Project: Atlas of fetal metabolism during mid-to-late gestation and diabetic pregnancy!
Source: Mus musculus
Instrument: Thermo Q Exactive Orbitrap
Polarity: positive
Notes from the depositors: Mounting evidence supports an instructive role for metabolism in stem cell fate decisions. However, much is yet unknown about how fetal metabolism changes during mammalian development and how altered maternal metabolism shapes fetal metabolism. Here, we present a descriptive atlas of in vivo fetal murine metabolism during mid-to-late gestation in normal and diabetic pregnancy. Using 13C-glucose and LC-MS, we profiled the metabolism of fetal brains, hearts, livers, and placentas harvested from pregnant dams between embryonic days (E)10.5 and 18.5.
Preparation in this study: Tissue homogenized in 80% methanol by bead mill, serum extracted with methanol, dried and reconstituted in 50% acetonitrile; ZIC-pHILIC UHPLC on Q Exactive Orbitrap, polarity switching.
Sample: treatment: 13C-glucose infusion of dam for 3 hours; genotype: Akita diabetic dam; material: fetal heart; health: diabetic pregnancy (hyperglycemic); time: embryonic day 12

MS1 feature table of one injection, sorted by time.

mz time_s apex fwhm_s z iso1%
248.064 243 1.8e4 22 - -
143.118 243 1.7e4 32 - -
258.154 243 1.7e4 32 - -
142.050 243 1.3e4 32 - -
440.062 243 1.3e4 16 - -
160.097 246 1.8e5 101 1 13
227.139 246 4.8e4 41 - -
270.154 246 4.6e4 38 - -
302.159 246 3.0e4 29 - -
198.133 246 2.9e4 26 - -
148.133 246 2.8e4 19 - -
205.047 246 2.7e4 44 - -
255.134 246 1.8e4 19 - -
259.078 246 1.6e4 38 - -
152.070 246 1.5e4 54 - -
229.235 246 1.5e4 29 - -
257.168 246 1.3e4 35 - -
573.173 249 1.3e5 45 - -
281.140 249 8.8e4 25 - -
298.166 249 8.5e4 25 - -
139.098 249 6.3e4 19 - -
101.060 249 6.1e4 28 - -
400.160 249 5.3e4 32 - -
252.124 249 4.7e4 28 - -
212.011 249 3.1e4 38 - -
163.107 249 2.5e4 22 - -
328.176 249 2.1e4 19 - -
263.110 249 2.0e4 38 - -
201.123 249 1.8e4 45 - -
406.049 249 1.7e4 28 - -
383.204 249 1.5e4 54 - -
266.139 249 1.4e4 16 - -
159.062 252 8.6e4 25 - -
384.067 252 8.1e4 48 - -
180.069 252 7.6e4 25 - -
302.124 252 5.4e4 19 - -
303.121 252 3.8e4 19 - -
364.091 252 3.2e4 48 - -
258.081 252 2.4e4 25 - -
480.162 252 1.9e4 25 - -
117.102 252 1.9e4 41 - -
280.143 252 1.8e4 16 - -
267.133 252 1.6e4 26 - -
169.061 252 1.2e4 16 - -
119.070 255 2.1e5 32 - -
231.107 255 4.2e4 38 - -
254.140 255 4.1e4 22 - -
137.098 255 2.2e4 19 - -
269.074 255 1.4e4 19 - -
159.028 259 1.5e5 32 - -
200.237 259 9.9e4 38 - -
175.001 259 5.1e4 26 - -
595.154 259 3.3e4 44 - -
436.196 259 2.2e4 22 - -
131.053 259 1.9e4 35 - -
447.160 259 1.5e4 25 - -
319.139 259 1.3e4 22 - -
137.027 259 1.3e4 32 - -
132.085 262 1.8e5 13 - -
168.077 262 1.6e5 38 1 10
132.096 262 1.5e5 22 - -
363.089 262 1.3e5 45 - -
268.175 262 9.8e4 19 - -
212.084 262 9.3e4 117 - -
132.091 262 6.6e4 16 - -
129.102 262 5.6e4 19 - -
132.094 262 4.5e4 35 - -
176.066 262 3.2e4 22 - -
212.111 262 3.0e4 51 - -
283.274 262 2.9e4 51 - -
212.118 262 2.5e4 29 - -
370.115 262 2.4e4 22 - -
103.050 262 1.9e4 22 - -
196.080 262 1.9e4 41 - -
365.095 262 1.7e4 32 - -
356.154 262 1.7e4 25 - -
213.159 262 1.5e4 98 - -
83.050 262 1.5e4 22 - -
298.185 265 1.8e5 25 1 15
204.092 265 1.6e5 13 - -
192.065 265 1.6e5 25 - -
174.076 265 1.5e5 51 1 12
222.107 265 1.2e5 35 - -
132.106 265 1.0e5 38 - -
132.081 265 7.0e4 47 - -
132.123 265 6.8e4 16 - -
412.234 265 5.2e4 25 - -
204.080 265 4.9e4 16 - -
212.176 265 4.0e4 67 - -
350.144 265 3.9e4 38 - -
212.137 265 2.9e4 22 - -
438.196 265 2.8e4 19 - -
334.222 265 2.6e4 41 - -
409.067 265 2.5e4 31 - -
110.035 265 2.5e4 25 - -
274.176 265 2.4e4 73 - -
138.043 265 2.4e4 32 - -
217.068 265 2.3e4 28 - -
247.048 265 2.3e4 28 - -
345.130 265 2.2e4 16 - -
216.066 265 2.2e4 66 - -
297.145 265 2.1e4 28 - -
372.148 265 2.0e4 19 - -
307.150 265 1.9e4 32 - -
432.178 265 1.8e4 32 - -
244.190 265 1.7e4 32 - -
186.149 265 1.7e4 32 - -
111.044 265 1.7e4 25 - -
387.152 265 1.6e4 13 - -
168.069 265 1.5e4 28 - -
149.117 265 1.3e4 25 - -
617.136 265 1.2e4 22 - -
231.074 268 2.2e5 28 1 11
130.050 268 2.1e5 47 - -
132.119 268 1.9e5 25 - -
132.097 268 1.8e5 41 - -
132.107 268 1.5e5 44 - -
197.113 268 1.4e5 19 - -
198.087 268 1.4e5 35 - -
420.179 268 1.0e5 25 - -
85.028 268 7.1e4 13 - -
413.373 268 6.6e4 41 1 21
136.076 268 5.3e4 28 - -
132.112 268 4.4e4 48 - -
76.076 268 4.2e4 38 - -
161.092 268 3.8e4 25 - -
120.102 268 3.7e4 13 - -
244.089 268 3.6e4 25 - -
200.094 268 3.2e4 22 - -
177.086 268 2.8e4 38 - -
253.129 268 2.2e4 32 - -
233.113 268 2.1e4 38 - -
280.162 268 1.7e4 41 - -
132.061 271 1.6e5 16 - -
204.045 271 1.2e5 19 - -
240.109 271 1.1e5 35 - -
204.102 271 9.3e4 31 - -
132.091 271 6.7e4 22 - -
204.145 271 4.9e4 19 - -
216.086 271 3.3e4 47 - -
411.357 271 2.8e4 44 - -
322.160 271 2.6e4 28 - -
197.981 271 2.2e4 22 - -
387.085 271 1.7e4 28 - -
204.152 274 2.2e5 19 1 12
126.077 274 1.8e5 28 - -
132.118 274 1.6e5 32 - -
204.131 274 1.5e5 32 - -
342.311 274 1.2e5 41 1 26
241.079 274 1.1e5 35 1 22
204.109 274 1.0e5 35 - -
200.176 274 9.8e4 19 - -
204.142 274 9.4e4 28 - -
204.138 274 6.4e4 28 - -
102.067 274 5.3e4 28 - -
132.111 274 4.9e4 41 - -
190.082 274 4.9e4 28 - -
256.096 274 2.2e4 28 - -
656.250 274 1.4e4 41 - -
118.100 278 1.3e5 12 - -
205.121 278 1.2e5 32 - -
132.142 278 9.4e4 44 - -
350.191 278 6.3e4 28 1 27
145.049 278 6.0e4 38 - -
514.311 278 5.0e4 32 - -
342.201 278 3.2e4 85 - -
122.069 278 2.3e4 19 - -
192.944 278 1.8e4 12 - -
217.179 278 1.5e4 51 - -
146.081 281 1.8e5 28 - -
370.233 281 1.8e5 38 1 24
187.108 281 1.4e5 32 - -
186.112 281 1.2e5 35 - -
259.103 281 1.1e5 35 - -
133.099 281 9.4e4 41 - -
85.028 281 9.0e4 16 - -
204.136 281 9.0e4 35 - -
319.054 281 8.3e4 32 - -
312.110 281 5.5e4 35 1 28
107.967 281 4.8e4 29 - -
320.181 281 3.1e4 22 - -
102.092 281 3.0e4 25 - -
262.128 281 2.9e4 38 - -
530.141 281 2.8e4 29 - -
191.102 281 2.6e4 22 - -
404.031 281 2.4e4 22 - -
204.356 281 2.4e4 19 - -
115.087 281 2.2e4 16 - -
353.202 281 2.1e4 28 - -
117.139 281 1.7e4 16 - -
210.112 281 1.4e4 29 - -
132.085 284 2.0e5 22 1 9
280.138 284 1.1e5 41 - -
204.158 284 9.1e4 28 - -
209.068 284 8.2e4 73 - -
676.207 284 7.5e4 32 1 51
392.148 284 6.9e4 41 - -
150.076 284 6.6e4 22 - -
286.158 284 6.1e4 38 - -
127.123 284 4.4e4 22 - -
218.102 284 4.3e4 41 - -
491.252 284 4.0e4 19 - -
237.196 284 2.9e4 199 - -
194.098 284 2.6e4 73 - -
414.130 284 2.5e4 22 - -
238.180 284 2.0e4 98 - -
171.076 284 1.8e4 25 - -
199.090 284 1.7e4 25 - -
189.087 287 1.9e5 35 1 10
118.120 287 1.8e5 32 - -
186.160 287 1.7e5 16 - -
150.038 287 1.5e5 22 - -
118.068 287 1.2e5 32 - -
164.092 287 1.1e5 44 - -
217.118 287 1.1e5 41 - -
118.080 287 9.3e4 32 - -
204.162 287 8.0e4 41 - -
286.096 287 7.8e4 16 - -
118.051 287 7.4e4 16 - -
204.098 287 4.3e4 29 - -
747.269 287 3.9e4 35 1 37
127.061 287 3.6e4 44 - -
211.068 287 3.0e4 19 - -
339.620 287 2.8e4 130 - -
176.139 287 2.7e4 19 - -
514.268 287 2.5e4 19 - -
208.133 287 2.5e4 29 - -
302.120 287 2.2e4 19 - -
283.149 287 2.0e4 35 - -
281.085 287 1.8e4 19 - -
197.059 287 1.8e4 22 - -
325.178 287 1.8e4 22 - -
445.164 290 1.6e5 73 1 19
118.104 290 1.3e5 32 - -
204.200 290 1.1e5 32 - -
118.077 290 8.9e4 29 - -
140.034 290 8.6e4 48 - -
204.083 290 7.0e4 38 - -
102.055 290 5.3e4 54 - -
204.106 290 4.7e4 35 - -
248.135 290 3.4e4 22 - -
194.022 290 3.1e4 16 - -
334.092 290 2.6e4 22 - -
323.138 290 2.5e4 32 - -
236.112 290 2.5e4 44 - -
129.066 290 2.2e4 50 - -
394.188 290 2.1e4 108 - -
618.390 290 1.9e4 28 - -
501.200 290 1.6e4 13 - -
104.053 293 2.0e5 25 - -
150.077 293 1.4e5 22 - -
150.052 293 1.2e5 19 - -
151.058 293 1.1e5 25 - -
150.065 293 8.8e4 29 - -
291.069 293 8.7e4 19 - -
150.010 293 8.7e4 25 - -
150.040 293 8.2e4 29 - -
150.033 293 5.0e4 22 - -
201.196 293 4.9e4 19 - -
151.055 293 4.5e4 32 - -
388.189 293 4.2e4 22 - -
184.064 293 3.8e4 32 - -
307.043 293 3.7e4 19 - -
159.076 293 2.9e4 69 - -
765.225 293 2.7e4 16 - -
282.145 293 2.6e4 35 - -
418.138 293 1.9e4 13 - -
478.184 293 1.8e4 28 - -
227.079 297 2.2e5 16 - -
269.087 297 1.8e5 35 1 17
118.095 297 1.2e5 29 - -
118.092 297 1.2e5 32 - -
119.016 297 8.0e4 26 - -
127.073 297 7.7e4 25 - -
243.053 297 7.7e4 16 - -
235.165 297 5.9e4 22 - -
135.027 297 5.1e4 29 - -
141.029 297 5.1e4 35 - -
248.106 297 3.8e4 32 - -
150.071 297 3.7e4 19 - -
150.046 297 3.0e4 19 - -
400.182 297 2.1e4 22 - -
468.243 297 1.9e4 111 - -
152.128 297 1.7e4 60 - -
528.497 297 1.7e4 117 - -
154.072 300 2.2e5 35 - -
409.186 300 1.1e5 16 - -
176.128 300 9.7e4 35 - -
136.042 300 6.7e4 22 - -
456.103 300 6.2e4 13 - -
159.091 300 5.5e4 29 - -
173.128 300 5.1e4 60 - -
473.177 300 4.5e4 19 - -
118.066 300 4.2e4 54 - -
157.170 300 3.5e4 32 - -
106.050 300 3.4e4 29 - -
551.183 300 2.9e4 29 - -
155.045 300 2.8e4 51 - -
206.095 300 2.6e4 54 - -
249.146 300 2.5e4 28 - -
227.113 300 2.1e4 26 - -
232.118 300 2.1e4 60 - -
308.159 300 1.9e4 13 - -
132.065 303 1.5e5 32 - -
114.055 303 1.4e5 32 - -
146.060 303 1.1e5 29 - -
563.550 303 9.8e4 35 1 42
245.016 303 9.1e4 50 - -
150.080 303 8.2e4 25 - -
382.200 303 8.2e4 117 - -
194.048 303 7.9e4 35 - -
339.058 303 3.2e4 29 - -
467.042 303 2.3e4 38 - -
318.154 303 1.8e4 63 - -
156.102 303 1.5e4 57 - -
213.123 306 1.5e5 73 - -
504.323 306 7.3e4 35 1 33
144.081 306 6.4e4 25 - -
230.149 306 4.5e4 22 - -
205.086 306 3.4e4 54 - -
301.011 306 3.3e4 41 - -
184.060 306 2.9e4 54 - -
410.123 306 2.8e4 13 - -
203.093 306 2.7e4 19 - -
170.060 306 2.7e4 22 - -
424.185 306 2.1e4 102 - -
143.106 306 2.1e4 50 - -
185.056 306 1.9e4 22 - -
412.114 306 1.8e4 19 - -
445.060 309 1.7e5 34 1 11
205.082 309 1.1e5 29 - -
157.061 309 1.0e5 31 - -
390.132 309 8.9e4 29 1 21
261.084 309 6.7e4 22 - -
383.217 309 6.6e4 280 - -
617.178 309 4.3e4 88 - -
201.126 309 3.8e4 13 - -
543.234 309 3.7e4 16 - -
312.095 309 3.7e4 16 - -
278.247 309 3.4e4 63 - -
310.149 309 3.3e4 35 - -
184.072 309 3.3e4 29 - -
512.098 309 2.7e4 28 - -
616.228 309 2.5e4 13 - -
328.205 309 2.4e4 22 - -
420.197 309 2.4e4 54 - -
856.190 309 2.2e4 19 - -
653.090 309 2.1e4 16 - -
582.244 309 1.9e4 16 - -
208.092 309 1.6e4 16 - -
623.125 312 1.7e5 19 1 15
160.060 312 1.5e5 25 - -
412.139 312 1.4e5 19 - -
201.022 312 1.1e5 19 - -
119.070 312 9.4e4 25 - -
816.220 312 5.9e4 28 1 70
162.112 312 5.8e4 38 - -
439.053 312 5.6e4 22 - -
200.977 312 5.2e4 25 - -
501.055 312 4.9e4 25 - -
101.060 312 4.9e4 25 - -
296.258 312 4.9e4 25 - -
418.163 312 4.6e4 25 - -
165.031 312 4.6e4 25 - -
201.060 312 4.1e4 25 - -
336.087 312 4.0e4 13 - -
406.181 312 3.9e4 44 - -
82.989 312 3.9e4 16 - -
308.090 312 3.8e4 44 - -
327.007 312 3.6e4 128 - -
201.038 312 3.6e4 19 - -
838.202 312 3.5e4 31 1 60
515.202 312 3.4e4 28 - -
264.060 312 3.4e4 31 - -
201.092 312 3.3e4 13 - -
867.129 312 2.9e4 25 - -
134.100 312 2.9e4 22 - -
329.004 312 2.8e4 205 - -
320.110 312 2.4e4 19 - -
483.045 312 2.2e4 13 - -
266.088 312 2.2e4 41 - -
300.308 312 2.1e4 54 - -
203.183 312 1.7e4 22 - -
760.582 312 1.6e4 25 - -
230.102 312 1.5e4 41 - -
210.076 312 1.5e4 16 - -
732.551 312 1.4e4 25 - -
239.008 316 1.9e5 25 - -
231.097 316 1.6e5 28 1 13
232.094 316 1.5e5 19 - -
656.147 316 1.1e5 34 1 21
279.029 316 9.6e4 25 - -
634.167 316 8.7e4 22 - -
261.144 316 8.3e4 41 - -
116.107 316 7.5e4 31 - -
212.073 316 5.9e4 28 - -
266.123 316 5.3e4 38 - -
450.095 316 5.2e4 31 - -
667.087 316 4.5e4 34 - -
431.064 316 4.4e4 25 - -
